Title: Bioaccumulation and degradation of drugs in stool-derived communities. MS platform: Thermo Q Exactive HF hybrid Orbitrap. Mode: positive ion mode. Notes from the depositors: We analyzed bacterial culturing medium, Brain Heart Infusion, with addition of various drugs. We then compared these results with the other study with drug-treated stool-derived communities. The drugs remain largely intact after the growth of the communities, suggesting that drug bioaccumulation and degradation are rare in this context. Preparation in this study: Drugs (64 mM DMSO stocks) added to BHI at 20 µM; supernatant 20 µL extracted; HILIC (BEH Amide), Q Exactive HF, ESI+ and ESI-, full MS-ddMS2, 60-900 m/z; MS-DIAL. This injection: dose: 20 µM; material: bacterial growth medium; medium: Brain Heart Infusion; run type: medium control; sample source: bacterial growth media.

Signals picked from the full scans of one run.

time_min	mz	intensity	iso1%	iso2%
1.45	565.567	4.3e5	-	-
1.45	414.243	4.3e5	-	-
1.46	110.035	9.5e5	-	-
1.47	232.119	3.8e5	-	-
1.47	218.102	4.2e6	10	-
1.47	248.102	1.1e6	-	-
1.47	395.160	6.1e5	-	-
1.47	263.150	5.4e5	-	-
1.48	60.045	3.0e6	-	-
1.48	206.046	1.8e6	-	-
1.48	194.154	1.8e6	-	-
1.48	215.102	1.7e6	12	-
1.48	225.160	1.3e6	15	-
1.48	572.308	8.0e5	-	-
1.48	307.150	6.4e5	-	-
1.48	537.536	4.3e5	-	-
1.48	454.230	3.9e5	-	-
1.48	150.103	3.4e5	-	-
1.48	476.212	3.4e5	-	-
1.49	312.134	2.1e6	13	-
1.49	178.098	1.4e6	-	-
1.49	267.078	1.1e6	12	-
1.49	222.020	9.0e5	-	-
1.49	244.118	3.6e5	-	-
1.50	86.097	3.3e6	-	-
1.50	218.085	8.6e5	-	-
1.50	186.076	5.9e5	-	-
1.51	198.087	6.4e5	-	-
1.52	228.196	4.0e5	-	-
1.52	127.039	1.1e6	-	-
1.52	158.154	5.6e5	-	-
1.52	154.050	4.7e5	-	-
1.53	105.070	4.0e6	-	-
1.53	104.107	4.0e6	7	-
1.53	142.123	1.2e6	9	-
1.53	287.164	7.1e5	-	-
1.53	134.097	5.0e5	-	-
1.54	84.081	1.9e6	7	-
1.54	181.061	1.2e6	-	-
1.54	426.191	9.3e5	20	-
1.54	183.077	5.6e5	-	-
1.54	130.086	3.9e6	7	-
1.54	191.049	2.9e6	7	-
1.54	154.086	2.8e6	-	-
1.54	154.098	1.8e6	-	-
1.54	290.153	1.6e6	16	-
1.54	118.123	1.6e6	10	-
1.54	230.048	1.3e6	10	-
1.54	229.122	7.8e5	-	-
1.55	267.145	2.7e6	15	-
1.55	181.097	1.4e6	-	-
1.55	227.122	1.4e6	-	-
1.55	332.200	1.1e6	20	-
1.55	202.180	4.6e5	-	-
1.55	61.273	4.2e5	-	-
1.55	256.118	3.4e5	-	-
1.56	366.185	1.1e6	21	-
1.56	305.153	5.2e5	-	-
1.56	273.124	4.9e5	-	-
1.56	433.175	3.8e5	-	-
1.57	145.076	1.4e6	-	-
1.57	98.097	1.3e6	-	-
1.57	101.108	1.2e6	-	-
1.57	225.123	8.8e5	-	-
1.57	130.123	8.5e5	-	-
1.57	138.091	7.8e5	-	-
1.57	230.140	5.1e5	-	-
1.57	558.293	4.6e5	-	-
1.57	71.086	4.4e5	-	-
1.58	121.076	1.9e6	9	-
1.58	239.175	7.0e5	-	-
1.58	224.996	4.7e5	-	-
1.58	319.119	4.0e6	9	6
1.58	144.102	8.5e5	-	-
1.58	136.089	6.1e5	-	-
1.58	310.176	3.3e5	-	-
1.59	361.173	4.6e5	-	-
1.60	94.066	4.5e6	7	-
1.60	380.150	1.5e6	20	-
1.60	185.092	6.4e5	-	-
1.60	199.144	3.9e5	-	-
1.60	148.097	3.7e6	-	-
1.60	60.045	3.3e6	-	-
1.60	110.020	2.5e6	-	-
1.60	237.160	1.6e6	15	-
1.60	271.166	9.3e5	-	-
1.60	749.480	7.9e5	-	-
1.60	623.340	7.7e5	42	-
1.60	259.144	7.5e5	-	-
1.60	204.087	4.8e5	-	-
1.60	215.995	4.6e5	-	-
1.60	374.229	3.8e5	-	-
1.60	449.276	3.6e5	-	-
1.61	211.108	1.8e6	12	-
1.61	463.241	1.7e6	33	-
1.61	257.128	9.0e5	-	-
1.61	228.134	7.3e5	-	-
1.61	779.490	7.2e5	42	-
1.61	539.180	6.2e5	-	-
1.61	439.255	5.8e5	-	-
